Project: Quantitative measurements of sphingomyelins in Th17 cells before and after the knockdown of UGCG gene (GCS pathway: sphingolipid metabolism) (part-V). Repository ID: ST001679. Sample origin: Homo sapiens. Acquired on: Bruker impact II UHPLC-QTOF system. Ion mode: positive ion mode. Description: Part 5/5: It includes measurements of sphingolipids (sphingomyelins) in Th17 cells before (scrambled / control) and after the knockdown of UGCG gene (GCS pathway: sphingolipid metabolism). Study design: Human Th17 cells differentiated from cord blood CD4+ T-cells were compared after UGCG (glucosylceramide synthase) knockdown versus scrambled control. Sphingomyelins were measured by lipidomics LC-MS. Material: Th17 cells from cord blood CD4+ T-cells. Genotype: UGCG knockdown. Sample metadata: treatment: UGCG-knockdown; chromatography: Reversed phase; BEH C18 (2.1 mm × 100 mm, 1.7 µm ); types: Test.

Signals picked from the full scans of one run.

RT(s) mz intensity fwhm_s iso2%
383 794.603 1.7e3 5 -
383 804.485 1.5e3 9 -
383 671.480 1.2e3 4 -
383 371.238 1.1e3 33 -
383 780.579 8.7e2 4 -
383 578.335 8.0e2 13 -
383 806.472 3.4e3 5 50
383 775.539 3.3e3 5 -
383 839.630 3.2e3 9 -
383 796.518 1.9e3 4 -
383 814.474 1.7e3 4 -
383 878.395 1.1e3 2 -
383 637.464 9.8e2 13 -
383 661.512 8.9e2 4 -
383 870.392 8.9e2 3 -
384 788.516 3.9e3 7 -
384 874.533 3.2e3 5 57
384 852.432 2.7e3 4 57
384 844.427 2.6e3 7 68
384 567.302 2.0e3 4 -
384 836.458 1.4e3 3 -
384 903.529 1.2e3 5 -
384 970.566 1.1e3 2 -
384 902.580 1.1e3 4 -
384 843.244 9.6e2 4 -
384 346.152 9.1e2 39 -
384 428.238 8.8e2 35 -
384 816.474 8.6e2 2 -
384 831.628 8.4e2 4 -
384 371.258 8.1e2 5 -
384 431.238 8.1e2 23 -
384 513.142 7.5e2 4 -
384 756.490 5.7e3 5 24
384 780.455 4.3e3 4 42
384 818.411 3.8e3 4 58
384 802.436 2.6e3 4 63
384 778.471 2.4e3 4 -
384 841.245 2.3e3 4 -
384 688.521 2.0e3 5 -
384 725.552 2.0e3 16 -
